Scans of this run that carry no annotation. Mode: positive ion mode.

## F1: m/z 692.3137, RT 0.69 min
mass/charge	norm. int.
232.0807	100.00
233.0842	15.39
461.2171	10.82
134.0713	9.95
188.0875	5.62
308.1172	3.23
462.2202	3.11

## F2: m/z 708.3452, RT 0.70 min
mass/charge	norm. int.
276.1100	100.00
248.1133	86.72
389.1992	71.19
164.0851	30.52
150.0681	19.27
390.2032	17.66
277.1134	17.24
249.1156	12.67
580.3002	10.02
99.0152	5.02
142.0622	4.44
581.3052	4.28
320.1321	3.90
192.0828	3.42
391.2102	3.33

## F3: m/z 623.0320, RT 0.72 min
mass/charge	norm. int.
623.0313	100.00
540.0035	90.94
477.9852	35.17
558.0151	30.25
393.9640	21.61
475.9901	20.21
455.9823	17.15
413.9711	13.22
415.9662	12.01
331.9442	11.23
541.0054	9.68
351.9506	8.10
289.9308	5.82
457.9784	5.13
478.9842	4.38
269.9230	3.99
353.9463	3.88
290.9150	3.81

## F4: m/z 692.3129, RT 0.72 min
mass/charge	norm. int.
232.0807	100.00
233.0843	14.50
461.2160	11.24
134.0716	9.47
188.0872	5.05
222.0955	3.29

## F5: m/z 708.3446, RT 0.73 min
mass/charge	norm. int.
248.1132	100.00
276.1100	97.02
389.1993	68.99
164.0851	33.67
277.1130	17.68
390.2030	17.04
249.1158	15.04
580.3009	9.34
150.0685	7.39
142.0619	4.87
121.0376	3.63
581.3018	3.59
165.0886	3.37
278.1147	3.03

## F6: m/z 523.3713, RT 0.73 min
mass/charge	norm. int.
523.3718	100.00
410.2843	46.29
144.0783	15.92
411.2875	13.00
113.0321	10.25
132.0766	3.28
505.3605	2.64
473.3340	2.56
491.3450	2.39
126.0646	2.33
145.0808	2.30
412.2982	1.98
86.0656	1.93

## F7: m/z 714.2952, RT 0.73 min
mass/charge	norm. int.
714.2945	100.00
277.1130	5.64
248.1141	4.57
276.1107	4.34
249.1159	4.12
390.2043	3.15
164.0851	2.51
389.1985	2.11
165.0885	1.20
391.2090	1.12
278.1245	1.03
581.3010	0.94
505.1915	0.93
306.0919	0.79
250.1093	0.78
150.0643	0.76
375.1293	0.63
404.1201	0.63
711.2839	0.61
564.2283	0.60
142.0620	0.58

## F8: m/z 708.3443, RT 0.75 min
mass/charge	norm. int.
248.1133	100.00
276.1102	99.17
389.2002	64.50
164.0856	35.28
277.1134	18.05
390.2036	17.00
249.1165	16.87
580.3014	9.83
142.0622	5.44
192.0827	4.59
165.0898	4.34
320.1324	3.70
150.0693	3.22

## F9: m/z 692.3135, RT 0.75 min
mass/charge	norm. int.
232.0808	100.00
233.0844	18.77
461.2171	11.75
134.0712	11.41
188.0873	6.01
308.1185	3.85

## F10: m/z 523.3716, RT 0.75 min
mass/charge	norm. int.
523.3715	100.00
410.2842	37.70
144.0774	15.30
411.2869	11.20
113.0325	10.30
132.0774	4.17
491.3419	3.96
126.0659	3.08
473.3350	2.63
86.0657	2.33
145.0813	2.22
412.2876	1.27
105.0423	1.23
505.3565	1.17

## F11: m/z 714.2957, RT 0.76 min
mass/charge	norm. int.
714.2947	100.00
277.1136	5.21
249.1155	5.09
164.0843	4.68
248.1134	4.45
391.2092	3.92
276.1110	3.07
390.2036	2.68
389.2044	2.56
622.0236	1.68
250.1142	1.59
278.1146	1.47
658.2762	1.21
142.0604	1.15

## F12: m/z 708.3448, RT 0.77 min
mass/charge	norm. int.
248.1133	100.00
276.1100	97.61
389.1994	72.07
164.0855	38.18
390.2035	17.20
277.1135	15.95
249.1162	14.14
580.3010	8.73
142.0617	5.72
290.1270	4.90
320.1351	4.62
165.0891	4.19
192.0827	4.16
581.3017	3.14

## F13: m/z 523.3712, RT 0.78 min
mass/charge	norm. int.
523.3712	100.00
410.2836	40.94
144.0780	15.44
411.2864	13.43
113.0317	11.13
126.0663	5.11
132.0773	4.49
491.3425	4.16
412.2869	2.60
473.3317	2.31
86.0649	1.67
396.2669	1.57
505.3647	1.54
393.3011	1.45

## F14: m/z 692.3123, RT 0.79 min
mass/charge	norm. int.
232.0808	100.00
233.0833	11.45
461.2178	10.14
134.0716	7.83
188.0869	4.75
164.0852	4.59
387.1796	4.02
622.0341	3.74
290.1250	3.16

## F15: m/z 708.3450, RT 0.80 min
mass/charge	norm. int.
276.1099	100.00
248.1133	95.70
389.1999	64.40
164.0850	54.35
390.2031	19.96
249.1171	16.75
277.1125	13.87
290.1266	11.19
580.2972	9.80
142.0616	5.17
165.0887	4.51
220.0792	4.46
581.3033	4.02
403.2150	3.88
320.1326	3.67
121.0382	3.54

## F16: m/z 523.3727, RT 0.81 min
mass/charge	norm. int.
523.3704	100.00
410.2853	25.27
144.0776	11.95
411.2845	7.67
113.0312	7.44
396.2642	5.71
491.3394	4.06
126.0666	3.64
132.0779	3.13
521.3105	2.13
93.0393	1.82
492.3517	1.82
397.2732	1.71
393.3048	1.64
473.3275	1.60
280.2101	1.49

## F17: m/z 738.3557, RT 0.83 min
mass/charge	norm. int.
164.0853	100.00
290.1263	81.54
403.2161	24.28
99.0147	18.92
291.1302	14.23
262.1299	11.21
165.0886	10.76
404.2193	6.85

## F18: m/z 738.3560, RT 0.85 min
mass/charge	norm. int.
164.0852	100.00
290.1261	80.96
403.2156	24.35
99.0148	17.99
291.1299	16.05
262.1299	12.04
165.0888	10.99
404.2188	5.78

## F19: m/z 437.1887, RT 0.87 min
mass/charge	norm. int.
437.1884	100.00
148.0884	62.40
121.0388	7.77
100.0827	7.31
114.1021	4.64
149.0931	3.75
256.1608	3.64
194.0999	3.37
133.0635	2.81

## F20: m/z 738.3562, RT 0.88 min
mass/charge	norm. int.
164.0851	100.00
290.1256	82.57
403.2155	23.91
99.0144	23.38
291.1299	16.41
262.1302	11.96
165.0885	9.01
404.2196	7.77

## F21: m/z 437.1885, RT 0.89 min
mass/charge	norm. int.
437.1864	100.00
148.0879	65.62
100.0821	10.62
194.0972	6.96
149.0914	6.19
114.1015	5.54
304.1142	4.11
121.0438	3.99
105.0394	3.95
256.1565	3.91
133.0632	3.50

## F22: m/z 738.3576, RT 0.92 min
mass/charge	norm. int.
290.1250	100.00
164.0845	93.31
403.2153	31.98
99.0144	19.93
291.1312	18.80
262.1305	13.38
622.0280	12.47
404.2232	10.54
644.0068	9.82
165.0896	9.40
419.2093	8.01
278.1240	7.17
306.1225	6.45
437.1856	6.14
307.1295	5.66
263.1345	5.00
292.1345	4.22

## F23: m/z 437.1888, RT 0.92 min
mass/charge	norm. int.
437.1855	100.00
148.0892	53.47
100.0821	17.49
121.0384	7.48
130.9763	5.22
360.1299	5.22
166.9977	4.94
331.2060	4.72

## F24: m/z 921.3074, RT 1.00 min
mass/charge	norm. int.
921.3088	100.00
893.3123	94.24
894.3138	42.43
895.3152	28.47
896.3136	9.47
124.0860	7.07
796.2545	6.38
725.1849	5.61
822.2377	4.78
363.0856	4.69
234.0909	4.67
797.2571	4.33
779.2352	4.03
726.1843	3.81
417.1389	3.79
824.2631	3.56
825.2582	3.19
477.1631	2.91

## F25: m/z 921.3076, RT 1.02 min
mass/charge	norm. int.
893.3135	100.00
921.3082	76.37
894.3161	52.98
895.3149	29.86
896.3122	11.09
796.2581	8.77
234.0893	7.48
725.1837	7.28
417.1369	7.12
797.2624	5.35
477.1726	4.89
124.0846	4.32
824.2629	3.95
779.2288	3.16

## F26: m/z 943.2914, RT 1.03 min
mass/charge	norm. int.
943.2906	100.00
923.2946	2.96
481.1219	1.41
895.3021	1.41

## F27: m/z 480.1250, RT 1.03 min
mass/charge	norm. int.
480.1251	100.00
466.1279	95.65
467.1246	28.05
418.0932	9.42
457.1231	6.59
478.3307	6.28
105.0409	6.21
459.1194	5.52
133.8620	5.29
477.2332	5.13

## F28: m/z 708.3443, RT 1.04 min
mass/charge	norm. int.
164.0852	100.00
290.1263	71.19
99.0147	23.52
291.1297	13.43
165.0888	10.77
262.1296	10.21
403.2164	9.41
389.1991	3.37

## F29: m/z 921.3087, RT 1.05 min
mass/charge	norm. int.
893.3112	100.00
921.3081	79.20
894.3121	41.99
895.3108	27.86
417.1354	9.25
124.0858	7.18
725.1860	7.07
796.2545	6.80
896.3055	5.87
234.0902	5.49
726.1865	5.32
824.2532	5.03
797.2612	3.84
477.1705	3.67
235.0743	3.30
363.0837	3.25

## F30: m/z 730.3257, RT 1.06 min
mass/charge	norm. int.
730.3270	100.00
312.1100	7.78
441.1884	3.91
282.0772	1.69
622.0236	1.14
313.1123	1.13
451.1675	1.05
310.0741	1.05
164.0877	0.94
510.2146	0.90
632.2848	0.87
442.1856	0.86
290.1274	0.86
423.1558	0.83
537.2198	0.83
410.1481	0.76
342.1127	0.65
263.1194	0.64

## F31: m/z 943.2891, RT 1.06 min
mass/charge	norm. int.
943.2926	100.00
730.3270	4.14
622.0261	3.77
923.3191	3.21
922.3138	2.98

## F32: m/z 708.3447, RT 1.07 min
mass/charge	norm. int.
164.0853	100.00
290.1264	74.51
99.0148	20.24
403.2159	18.59
291.1298	13.73
165.0885	11.13
262.1299	11.07
404.2190	4.90

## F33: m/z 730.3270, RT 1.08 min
mass/charge	norm. int.
730.3263	100.00
312.1099	7.45
441.1882	4.79
442.1884	1.71
313.1119	1.24
277.1372	1.17
451.1748	0.98
632.2905	0.90
374.1415	0.78
410.1432	0.71
342.1162	0.60
383.1880	0.52
727.3176	0.52
164.0851	0.51

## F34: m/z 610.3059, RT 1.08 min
mass/charge	norm. int.
142.0624	100.00
114.0642	87.30
164.0848	71.58
184.0232	8.89
306.1158	7.26
143.0626	6.46
263.1620	6.42
482.2616	5.81
192.0837	5.73
115.0678	5.09
198.0356	4.75
496.2796	4.37
189.9982	4.33
333.1674	4.33
165.0882	4.29
305.1763	4.25
419.1992	3.38
320.1297	3.34

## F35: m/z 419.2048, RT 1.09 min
mass/charge	norm. int.
164.0849	100.00
192.0828	35.69
114.1005	28.69
135.0554	24.62
121.0381	20.02
86.0653	18.66
306.1143	14.66
165.0867	14.20
161.0397	6.24
275.0781	5.65

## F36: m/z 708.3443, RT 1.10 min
mass/charge	norm. int.
164.0852	100.00
290.1265	73.83
99.0147	20.56
403.2160	18.52
291.1299	13.16
262.1299	10.85
165.0886	10.68
404.2195	5.18

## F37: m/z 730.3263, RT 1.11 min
mass/charge	norm. int.
730.3276	100.00
312.1096	7.57
441.1875	4.97
313.1140	1.63
442.1906	1.29
410.1429	1.24
374.1418	0.91
277.1394	0.83
290.1259	0.81
594.2306	0.73
164.0846	0.58
510.2109	0.52
328.0996	0.50

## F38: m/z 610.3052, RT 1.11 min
mass/charge	norm. int.
142.0627	100.00
114.0644	90.28
164.0852	48.75
306.1134	14.99
192.0837	9.50
115.0666	9.12
86.0672	7.16
184.0193	6.91
198.0407	6.82
143.0632	6.74
165.0876	5.73
100.0837	5.23
326.1862	5.23
333.1688	4.61
220.0809	3.73
305.1720	3.64
171.0782	3.56
156.1139	3.47
224.1469	3.39
419.2142	3.22
263.1678	3.06
291.1542	3.01

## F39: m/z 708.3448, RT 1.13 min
mass/charge	norm. int.
164.0852	100.00
290.1264	74.02
99.0146	20.15
403.2160	19.14
291.1300	13.60
165.0885	11.66
262.1299	11.01
404.2192	5.37

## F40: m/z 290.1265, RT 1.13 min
mass/charge	norm. int.
164.0852	100.00
99.0148	72.27
165.0892	13.79
132.0568	9.39
121.0359	5.19
149.0597	5.06
173.0729	4.47

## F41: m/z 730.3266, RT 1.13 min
mass/charge	norm. int.
730.3275	100.00
312.1097	8.51
441.1898	7.39
442.1926	1.95
313.1146	1.79
410.1468	1.17
632.2950	1.07
510.2097	0.95
277.1409	0.88
451.1740	0.81
224.1485	0.75
633.2960	0.75
374.1384	0.72
727.8159	0.71
622.0320	0.62
443.1894	0.57
290.0766	0.56

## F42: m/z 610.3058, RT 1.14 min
mass/charge	norm. int.
142.0623	100.00
114.0643	78.17
164.0849	44.75
184.0205	13.40
306.1149	9.83
326.1866	7.50
198.0373	7.31
171.0800	6.39
86.0643	6.15
192.0867	6.02
143.0654	5.84
100.0814	5.22
263.1599	5.10
220.0767	5.04
333.1731	4.49
204.0910	4.30
224.1410	4.24

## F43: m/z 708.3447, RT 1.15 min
mass/charge	norm. int.
164.0854	100.00
290.1268	73.19
99.0147	20.56
403.2162	18.73
291.1299	12.87
262.1303	11.77
165.0887	11.68
404.2191	5.42

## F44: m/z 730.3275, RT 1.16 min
mass/charge	norm. int.
730.3268	100.00
312.1092	8.95
441.1914	5.19
442.1911	2.61
410.1427	2.20
313.1120	1.48
443.1927	1.43
224.1494	1.26
622.0358	1.25
632.2849	1.20
594.2365	0.68
468.2477	0.60
314.1120	0.59
511.2201	0.58
277.1408	0.57
278.1476	0.57
330.1207	0.57
698.3156	0.53

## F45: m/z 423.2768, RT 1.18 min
mass/charge	norm. int.
423.2777	100.00
253.1377	26.39
114.1006	8.48
254.1421	3.85
310.1876	3.14
100.0834	1.19
121.0392	1.18
292.1783	1.01
164.0884	0.90
264.1809	0.87

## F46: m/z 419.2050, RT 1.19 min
mass/charge	norm. int.
253.1370	100.00
114.1007	51.56
164.0860	27.88
310.1875	18.16
318.2270	12.32
192.0843	10.71
176.1278	8.76
295.1469	8.76
306.1112	8.33
307.1215	8.00
370.1628	7.14

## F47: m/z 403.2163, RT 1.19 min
mass/charge	norm. int.
132.0764	100.00
242.1962	48.44
72.0477	25.05
164.0844	22.40
224.1819	12.29
133.9453	11.80
164.9628	8.53
133.0788	7.87
135.0922	7.51
99.0151	6.72
309.1673	6.35
107.0570	6.17
400.2754	6.05
270.1909	5.75
325.1331	5.57
153.1031	5.45
287.9382	5.39
105.0421	5.15
311.9299	5.08
115.9320	4.60
100.0858	4.54
289.9301	4.48
58.0329	4.24
285.9353	4.18
307.1164	4.18
121.0373	4.12

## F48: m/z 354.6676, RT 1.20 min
mass/charge	norm. int.
164.0853	100.00
114.0636	93.55
99.0153	56.25
142.0621	14.65
306.1156	10.15
115.0673	7.73
165.0881	7.21
135.0555	6.69
309.1634	5.98
192.0831	5.87
100.0184	5.24
86.0670	5.17
143.0644	5.13
149.0600	4.79
290.1261	3.75

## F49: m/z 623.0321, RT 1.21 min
mass/charge	norm. int.
623.0317	100.00
540.0041	91.00
477.9850	35.03
558.0151	29.81
393.9636	22.34
475.9904	21.28
455.9831	17.94
413.9706	13.60
415.9659	12.74
331.9435	11.43
541.0075	9.47
351.9507	7.55
289.9322	6.87
457.9790	5.74
287.9366	4.81
125.9656	4.54
269.9236	4.26
291.9268	3.90
373.9547	3.82
395.9594	3.74
478.9846	3.64
559.0170	3.61

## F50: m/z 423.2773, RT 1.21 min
mass/charge	norm. int.
423.2770	100.00
253.1385	22.25
114.1006	3.60
310.1871	3.09
254.1408	2.77
295.1522	1.51
311.1850	1.27
292.1811	0.71
154.0588	0.68

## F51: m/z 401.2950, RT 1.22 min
mass/charge	norm. int.
132.0772	100.00
242.1960	36.33
133.9445	32.08
115.9321	30.18
72.0474	24.48
224.1845	10.22
393.9607	8.70
133.0772	7.78
397.9596	7.72
331.9400	6.63
243.1997	6.36
289.9354	6.04
269.9245	5.98
135.0924	5.82
307.1220	5.82
325.1333	5.11
164.0856	5.06
72.9032	4.84
113.9365	4.68
313.9311	4.68
333.9452	4.68
100.0826	4.51
309.1636	4.51
153.1037	4.13
172.9490	4.13
151.9584	3.97
288.9155	3.97
164.9625	3.92

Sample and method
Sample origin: Moorena bouillonii
Acquired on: impact HD
Run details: material: cyanobacterial biomass; shrimp association: shrimp; latitude and longitude as deposited: 10.57 N, 72.63 E; extract: dichloromethane-methanol (2:1); setting: Lakshadweep Islands
Dataset: Moorena bouillonii extracts
Tags: Cyanobacterium, Moorena bouillonii
Accession: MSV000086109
